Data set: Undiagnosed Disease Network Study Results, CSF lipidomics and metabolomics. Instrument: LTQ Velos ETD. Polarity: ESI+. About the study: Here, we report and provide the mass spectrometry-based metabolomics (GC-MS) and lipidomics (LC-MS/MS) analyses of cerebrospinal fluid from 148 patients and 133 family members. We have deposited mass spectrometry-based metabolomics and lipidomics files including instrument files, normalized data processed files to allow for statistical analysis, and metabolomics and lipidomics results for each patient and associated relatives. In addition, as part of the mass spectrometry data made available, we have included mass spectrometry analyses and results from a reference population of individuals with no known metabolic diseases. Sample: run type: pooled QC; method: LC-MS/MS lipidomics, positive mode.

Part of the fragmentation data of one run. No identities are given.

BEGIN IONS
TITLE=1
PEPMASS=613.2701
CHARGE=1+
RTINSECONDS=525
181.027 7
189.032 5
227.048 5
245.095 8
257.058 2
283.110 13
297.126 3
313.121 100
327.137 3
369.184 29
501.146 9
557.208 83
613.271 37
END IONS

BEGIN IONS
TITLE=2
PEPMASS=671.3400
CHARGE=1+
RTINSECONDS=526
181.027 25
182.030 5
189.032 3
227.048 3
245.095 7
246.098 4
283.110 12
284.114 8
313.121 25
314.125 23
315.127 10
363.174 5
369.184 57
370.187 85
371.190 44
557.209 9
558.212 48
559.215 45
613.270 8
614.275 75
615.277 100
671.340 54
END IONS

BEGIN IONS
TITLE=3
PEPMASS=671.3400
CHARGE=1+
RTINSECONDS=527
369.209 4
370.219 6
371.231 2
558.268 5
559.277 4
575.385 3
593.368 6
613.424 12
614.406 100
615.292 71
639.353 3
653.482 5
654.506 4
END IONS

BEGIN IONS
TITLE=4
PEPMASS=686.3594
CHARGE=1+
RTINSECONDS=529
91.985 28
109.022 30
133.087 45
157.982 32
246.183 31
259.019 31
303.725 28
392.329 30
496.282 100
652.367 32
660.596 28
660.739 27
674.411 30
END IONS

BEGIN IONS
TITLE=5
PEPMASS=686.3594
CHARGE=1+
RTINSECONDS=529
243.168 5
387.120 4
430.311 4
431.033 7
459.262 8
468.351 5
477.373 8
496.438 7
601.130 7
609.314 9
623.242 15
626.413 11
627.454 11
628.352 6
630.232 11
641.380 10
642.309 5
651.399 6
667.172 5
668.316 20
669.478 100
677.743 6
END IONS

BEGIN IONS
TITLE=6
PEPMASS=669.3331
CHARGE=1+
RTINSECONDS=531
181.027 20
189.032 3
227.047 3
245.094 8
283.110 13
313.121 33
339.173 3
353.188 3
369.184 100
383.199 3
501.146 4
557.208 55
613.271 90
669.334 40
END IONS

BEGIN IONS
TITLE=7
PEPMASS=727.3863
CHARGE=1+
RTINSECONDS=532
227.235 7
266.864 6
291.177 5
372.265 8
379.263 8
381.239 7
470.865 8
594.875 8
639.550 5
641.569 13
642.521 23
651.429 12
653.700 12
664.159 5
666.879 6
667.506 12
669.488 100
671.296 5
683.304 7
688.994 9
691.632 5
709.387 23
END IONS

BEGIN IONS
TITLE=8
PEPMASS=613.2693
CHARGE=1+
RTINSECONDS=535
181.026 7
189.032 4
195.042 8
227.047 5
241.063 2
245.095 9
257.058 2
283.110 13
297.125 3
313.121 100
327.136 4
369.184 29
501.145 8
557.207 86
613.271 37
END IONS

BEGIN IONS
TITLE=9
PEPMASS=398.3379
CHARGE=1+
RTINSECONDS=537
90.024 1
114.094 1
132.047 22
284.273 1
309.264 10
338.213 8
339.217 3
340.221 1
356.323 2
357.260 2
380.257 3
381.195 2
398.341 100
END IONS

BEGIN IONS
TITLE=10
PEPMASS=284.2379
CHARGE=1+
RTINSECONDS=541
113.114 7
123.099 8
124.158 12
153.203 6
164.127 6
167.113 5
196.114 11
197.252 9
199.220 6
200.088 9
210.228 5
220.156 9
224.234 63
226.053 8
228.151 6
238.214 5
248.243 12
249.132 10
252.204 55
256.214 5
266.168 100
267.171 35
END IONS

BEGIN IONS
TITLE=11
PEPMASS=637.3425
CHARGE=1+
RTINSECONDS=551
165.032 13
229.100 3
239.084 2
241.063 7
297.126 13
353.189 100
393.087 4
525.158 5
525.224 24
581.285 94
637.345 95
END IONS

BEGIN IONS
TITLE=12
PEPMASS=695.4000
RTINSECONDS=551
353.188 6
581.280 18
637.343 100
695.396 41
END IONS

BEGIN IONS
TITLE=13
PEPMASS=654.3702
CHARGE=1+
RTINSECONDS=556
184.225 2
554.610 2
569.217 4
572.147 2
591.192 2
594.338 8
595.237 2
596.442 6
598.456 5
599.382 4
618.402 3
622.606 3
637.304 100
645.533 3
END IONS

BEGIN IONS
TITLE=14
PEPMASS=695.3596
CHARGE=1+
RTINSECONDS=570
184.039 100
300.161 11
351.249 13
353.350 10
365.030 21
369.266 11
414.363 12
435.180 11
467.323 11
560.527 11
610.137 16
621.271 25
635.436 37
636.567 13
637.370 54
657.122 16
659.423 25
663.542 18
665.851 12
673.833 9
677.320 78
678.418 10
END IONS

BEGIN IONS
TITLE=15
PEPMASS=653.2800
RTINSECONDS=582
329.098 9
353.189 4
354.191 3
369.184 4
385.161 4
409.065 8
447.172 2
541.159 38
596.297 5
597.222 100
653.284 69
END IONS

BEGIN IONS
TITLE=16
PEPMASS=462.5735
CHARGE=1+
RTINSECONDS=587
117.077 2
143.082 44
144.066 7
145.072 100
162.099 11
END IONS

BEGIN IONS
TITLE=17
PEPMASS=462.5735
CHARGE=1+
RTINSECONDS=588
143.039 21
145.039 52
375.245 2
403.331 4
405.073 3
427.282 5
430.516 42
444.317 11
445.439 100
END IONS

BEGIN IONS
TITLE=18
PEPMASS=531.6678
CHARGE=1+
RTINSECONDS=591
327.269 13
339.203 11
371.316 15
387.264 10
399.186 16
401.294 23
411.221 13
443.419 20
447.166 15
455.369 13
457.160 24
471.197 53
472.278 11
473.432 100
485.355 10
489.359 15
495.253 19
496.334 15
499.303 20
513.358 85
514.271 20
516.223 14
END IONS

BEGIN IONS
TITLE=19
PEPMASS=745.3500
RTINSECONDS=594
687.340 100
727.620 21
728.629 15
END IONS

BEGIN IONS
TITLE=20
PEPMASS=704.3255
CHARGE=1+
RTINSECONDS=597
569.208 3
648.332 2
686.660 8
687.369 100
695.325 33
696.116 11
END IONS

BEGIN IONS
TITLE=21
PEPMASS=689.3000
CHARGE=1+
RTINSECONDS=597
147.118 3
198.993 11
199.996 2
200.990 24
239.048 4
245.095 2
277.022 2
331.087 8
332.090 7
333.084 29
387.150 15
388.154 20
389.148 68
520.115 5
521.110 18
575.176 6
576.178 26
577.172 86
631.235 3
632.241 27
633.236 100
689.299 19
END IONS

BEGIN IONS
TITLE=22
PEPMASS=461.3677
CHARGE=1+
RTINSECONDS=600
133.084 3
134.091 4
136.106 4
162.111 19
163.095 4
163.117 62
164.101 4
190.106 4
191.112 8
192.096 4
204.100 6
205.106 100
206.112 92
223.139 60
400.341 5
401.348 20
442.353 2
443.362 3
END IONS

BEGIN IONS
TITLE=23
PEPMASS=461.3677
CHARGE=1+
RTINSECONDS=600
163.144 3
204.183 3
205.147 20
206.140 16
222.238 7
223.152 100
400.386 7
401.381 19
428.373 27
429.377 73
442.402 11
443.398 17
END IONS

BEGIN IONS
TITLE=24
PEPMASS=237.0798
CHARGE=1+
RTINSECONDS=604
113.098 5
121.086 7
125.093 4
133.170 3
140.124 6
152.128 4
153.107 2
159.107 9
163.130 7
166.164 3
167.199 3
177.156 21
179.202 15
191.165 21
195.142 7
201.203 4
205.083 3
209.152 15
218.267 9
219.123 100
220.075 12
237.078 98
END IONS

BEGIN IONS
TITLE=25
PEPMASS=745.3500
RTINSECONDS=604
184.068 4
265.127 3
309.065 4
353.261 3
371.229 3
443.453 3
643.898 3
659.908 6
661.387 3
668.583 3
679.775 3
683.378 3
684.410 4
685.436 13
687.197 76
701.184 6
709.056 6
713.551 5
726.450 8
727.527 100
728.511 44
745.347 30
END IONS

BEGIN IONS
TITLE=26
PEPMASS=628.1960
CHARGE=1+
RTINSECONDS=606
221.141 3
223.061 11
265.122 3
355.408 4
371.067 28
415.227 11
445.152 13
470.256 5
477.427 9
539.702 5
540.506 5
543.275 6
551.105 7
565.123 6
568.390 13
569.246 4
570.345 10
575.823 5
592.006 3
593.038 24
610.256 24
611.388 100
END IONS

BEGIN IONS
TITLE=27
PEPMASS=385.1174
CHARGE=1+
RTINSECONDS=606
146.093 2
147.066 2
149.045 11
163.061 100
181.072 15
237.080 5
281.052 22
297.047 4
299.062 13
328.204 2
385.119 3
END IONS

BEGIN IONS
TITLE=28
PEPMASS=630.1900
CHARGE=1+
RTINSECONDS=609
377.461 41
384.320 19
407.121 21
416.250 20
453.197 31
459.200 24
507.604 45
509.004 19
541.158 38
545.128 68
567.067 20
570.266 38
572.349 24
586.095 23
587.139 25
592.173 21
594.454 44
595.207 29
608.117 19
612.569 91
613.416 100
621.587 23
END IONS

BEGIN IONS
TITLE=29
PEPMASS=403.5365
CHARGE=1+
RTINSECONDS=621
103.135 100
104.122 29
174.144 87
175.114 55
255.221 8
269.254 35
270.225 80
271.226 14
284.301 14
317.926 7
329.297 21
341.156 7
343.140 20
344.230 9
345.150 8
346.219 7
359.255 11
361.171 7
367.166 11
368.262 8
386.249 19
387.196 13
END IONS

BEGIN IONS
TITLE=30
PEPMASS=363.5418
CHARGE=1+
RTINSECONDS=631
90.126 92
106.942 32
116.053 77
123.082 43
123.116 47
128.994 29
157.142 29
168.955 27
195.124 37
204.939 100
251.047 47
275.162 41
341.835 39
END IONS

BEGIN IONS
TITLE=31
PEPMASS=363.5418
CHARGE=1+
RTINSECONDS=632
149.022 3
177.176 3
191.169 2
195.085 7
239.280 2
247.052 11
275.218 2
280.887 2
302.370 6
303.199 8
304.176 3
305.164 8
307.179 6
317.351 5
318.221 2
319.214 6
320.980 4
327.247 6
328.074 3
345.425 100
347.652 3
END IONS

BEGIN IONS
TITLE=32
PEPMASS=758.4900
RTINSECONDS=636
219.186 7
281.050 15
374.183 29
428.894 5
503.176 6
504.213 7
505.221 100
657.496 5
673.329 13
674.277 6
676.543 6
697.747 7
698.768 31
699.801 28
700.581 20
701.471 12
702.370 9
715.165 9
720.583 6
739.705 9
740.639 23
741.520 24
END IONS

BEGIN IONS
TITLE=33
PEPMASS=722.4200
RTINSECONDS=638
213.152 4
532.225 100
533.227 16
661.862 2
705.312 13
END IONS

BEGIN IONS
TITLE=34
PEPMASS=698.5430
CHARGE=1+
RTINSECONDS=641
311.310 39
680.566 6
681.566 100
END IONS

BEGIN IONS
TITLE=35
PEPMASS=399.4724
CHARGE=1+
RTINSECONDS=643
101.096 3
109.102 2
115.073 100
123.041 4
143.010 5
183.064 3
199.073 19
213.055 27
214.056 4
245.241 2
267.122 4
296.297 5
299.162 4
311.296 8
353.311 2
376.452 4
END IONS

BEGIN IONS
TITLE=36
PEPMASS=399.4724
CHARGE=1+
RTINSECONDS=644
115.069 15
137.087 2
199.073 20
239.206 2
255.245 5
267.114 4
269.267 4
299.176 88
300.199 2
311.306 100
312.063 4
339.170 7
340.246 3
341.353 6
343.238 4
353.240 6
357.295 2
363.367 4
376.394 15
381.216 24
382.196 7
383.207 4
END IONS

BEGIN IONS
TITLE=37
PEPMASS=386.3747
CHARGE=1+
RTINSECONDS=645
81.090 9
129.043 6
133.131 8
175.052 8
177.142 6
181.092 7
255.192 11
269.211 7
274.246 9
299.357 7
310.378 12
313.307 12
326.104 9
327.122 7
331.075 14
345.316 13
350.346 37
351.327 15
352.204 6
368.239 68
369.254 100
382.392 7
END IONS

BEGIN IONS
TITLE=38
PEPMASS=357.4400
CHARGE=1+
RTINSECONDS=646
97.062 13
137.119 22
169.097 10
197.159 16
223.208 14
225.175 15
251.172 10
255.274 32
265.223 24
269.122 29
282.116 16
283.207 25
297.275 39
299.109 19
301.203 10
311.355 31
321.288 22
322.262 23
325.336 21
339.257 100
340.282 41
354.707 11
END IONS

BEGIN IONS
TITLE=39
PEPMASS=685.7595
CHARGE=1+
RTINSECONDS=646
336.236 3
358.382 3
366.239 100
367.246 7
653.752 3
667.706 4
END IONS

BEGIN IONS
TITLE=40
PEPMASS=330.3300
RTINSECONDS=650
312.284 69
313.292 100
END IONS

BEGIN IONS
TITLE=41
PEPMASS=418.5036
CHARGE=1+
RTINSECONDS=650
116.053 15
172.116 11
357.440 23
358.314 3
375.451 6
376.457 100
377.460 23
END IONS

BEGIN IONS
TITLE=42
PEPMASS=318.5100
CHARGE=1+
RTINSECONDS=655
121.152 70
222.746 65
240.121 60
315.780 100
END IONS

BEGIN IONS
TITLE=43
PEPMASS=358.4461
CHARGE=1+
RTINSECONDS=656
116.053 100
130.123 95
208.047 17
229.973 49
239.971 22
269.247 31
308.218 20
308.304 15
319.892 18
342.967 16
END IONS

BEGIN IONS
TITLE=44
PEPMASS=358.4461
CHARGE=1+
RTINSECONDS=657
123.093 6
130.120 9
137.099 5
169.094 6
179.201 4
225.130 5
229.152 4
253.176 4
256.280 5
269.137 7
281.107 6
283.032 5
298.117 6
299.158 9
300.082 5
303.090 6
312.277 9
322.150 9
323.076 20
340.332 31
341.155 100
342.110 6
END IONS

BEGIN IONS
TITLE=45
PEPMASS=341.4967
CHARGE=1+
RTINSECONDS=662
123.098 18
171.031 13
181.115 15
183.135 13
185.076 14
195.087 11
199.156 10
209.056 28
237.085 10
243.228 14
253.196 22
257.159 23
267.190 29
271.290 11
281.223 27
283.193 16
285.261 18
295.290 22
299.322 12
305.273 20
323.170 100
324.306 10
END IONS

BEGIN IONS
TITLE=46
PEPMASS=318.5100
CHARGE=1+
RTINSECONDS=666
92.052 9
105.124 3
110.137 15
111.108 100
118.146 6
124.120 6
126.088 8
127.139 51
138.119 4
148.174 7
162.197 4
165.189 3
166.162 4
206.170 7
208.231 3
259.232 3
277.231 3
300.335 5
END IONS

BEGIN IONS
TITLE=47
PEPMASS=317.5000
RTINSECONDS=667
94.128 36
95.122 100
275.079 6
276.971 8
END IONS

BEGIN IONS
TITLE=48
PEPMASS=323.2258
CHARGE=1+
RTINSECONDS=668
123.129 9
165.061 10
168.207 6
169.155 9
179.181 7
191.183 7
193.166 6
203.129 7
209.146 11
211.088 8
223.181 6
235.129 13
263.110 35
265.083 23
277.243 15
279.121 6
281.110 9
287.265 11
291.314 8
295.048 8
305.164 100
306.226 5
END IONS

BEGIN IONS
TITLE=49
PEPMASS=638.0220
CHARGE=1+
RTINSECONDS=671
311.339 7
321.131 4
353.199 3
453.349 3
502.971 9
525.178 7
552.746 5
553.549 3
575.333 4
577.349 5
578.269 6
579.169 3
580.521 9
581.293 100
582.254 86
593.817 5
603.272 4
619.569 12
620.398 16
621.442 5
629.265 86
630.107 12
END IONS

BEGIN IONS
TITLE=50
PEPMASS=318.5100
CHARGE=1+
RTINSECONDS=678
92.055 18
94.075 50
110.075 22
121.108 12
122.155 11
127.134 100
143.118 32
157.192 24
159.158 14
223.237 64
223.841 20
225.225 8
226.996 7
232.948 8
234.213 10
278.344 15
297.681 9
300.251 9
301.184 31
END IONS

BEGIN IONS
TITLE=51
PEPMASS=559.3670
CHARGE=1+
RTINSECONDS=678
241.004 10
313.206 7
369.170 10
371.266 10
387.301 6
427.197 11
429.277 9
447.240 13
471.159 13
474.247 12
485.189 16
499.043 39
501.104 27
503.267 62
514.962 7
523.139 16
527.390 6
540.489 17
541.361 100
542.385 70
550.304 19
550.905 6
END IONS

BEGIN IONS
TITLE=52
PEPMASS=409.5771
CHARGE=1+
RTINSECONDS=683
109.138 100
348.797 3
376.824 38
END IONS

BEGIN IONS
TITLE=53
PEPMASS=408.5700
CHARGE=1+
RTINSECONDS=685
108.113 52
109.107 100
110.077 2
349.223 2
375.715 36
389.654 2
391.224 3
END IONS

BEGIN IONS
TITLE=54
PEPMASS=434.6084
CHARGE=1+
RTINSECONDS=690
116.101 2
133.128 3
134.134 100
END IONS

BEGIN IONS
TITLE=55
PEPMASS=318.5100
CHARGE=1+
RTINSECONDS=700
95.105 100
108.124 12
110.122 16
115.118 5
123.159 15
143.114 16
157.121 22
161.188 5
169.144 6
203.184 7
205.008 4
243.265 6
272.235 7
287.282 4
300.284 19
301.234 44
END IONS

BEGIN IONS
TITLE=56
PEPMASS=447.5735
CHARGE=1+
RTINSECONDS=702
104.071 8
105.077 3
128.082 8
147.099 100
148.103 12
END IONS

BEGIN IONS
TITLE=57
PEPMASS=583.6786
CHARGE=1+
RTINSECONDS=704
219.182 25
311.260 9
317.067 11
339.274 9
397.445 9
455.263 9
495.320 8
501.198 12
509.377 20
510.273 8
523.349 19
524.439 21
525.478 100
526.197 9
539.300 9
547.282 38
548.172 21
551.600 15
553.295 20
554.135 12
565.297 55
566.423 28
END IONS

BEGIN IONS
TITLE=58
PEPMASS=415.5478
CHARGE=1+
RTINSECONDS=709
115.073 100
END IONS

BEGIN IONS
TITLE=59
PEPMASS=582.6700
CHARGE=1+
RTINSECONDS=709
283.237 16
394.392 11
436.958 12
454.758 18
495.332 12
497.061 15
500.242 14
501.446 13
508.260 20
509.354 14
519.458 14
522.361 28
523.288 45
524.384 46
525.232 29
526.207 45
539.059 17
547.373 28
550.623 12
555.927 17
564.455 46
565.444 100
END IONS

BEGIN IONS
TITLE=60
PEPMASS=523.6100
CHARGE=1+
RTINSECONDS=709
133.084 4
134.091 4
136.106 3
162.111 5
163.095 4
163.117 45
164.101 4
164.123 59
173.079 2
191.090 3
191.112 6
192.096 5
192.119 5
204.100 11
205.106 76
206.112 100
207.118 18
223.139 23
224.145 53
504.597 5
505.605 6
523.613 2
END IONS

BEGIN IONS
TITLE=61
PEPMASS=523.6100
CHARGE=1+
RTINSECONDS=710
163.075 4
164.064 3
204.050 2
205.072 16
206.076 18
207.146 4
223.115 21
224.108 45
491.568 100
504.574 17
505.576 24
END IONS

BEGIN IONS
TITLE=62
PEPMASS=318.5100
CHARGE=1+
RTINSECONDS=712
95.132 100
97.121 13
98.981 9
101.108 7
110.145 10
124.156 9
134.156 8
155.108 7
157.146 25
197.240 5
204.235 5
236.990 13
258.058 5
259.088 8
262.236 5
272.251 9
282.733 5
286.249 9
300.339 23
301.235 19
END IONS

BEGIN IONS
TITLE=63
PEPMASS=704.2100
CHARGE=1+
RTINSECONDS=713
222.966 13
224.104 9
225.103 9
298.998 10
355.132 10
357.147 14
371.151 24
372.182 11
373.126 22
429.094 8
430.166 12
431.067 21
445.059 19
446.122 18
447.052 41
667.570 11
669.043 100
685.805 7
686.594 8
687.383 15
695.183 18
696.105 7
END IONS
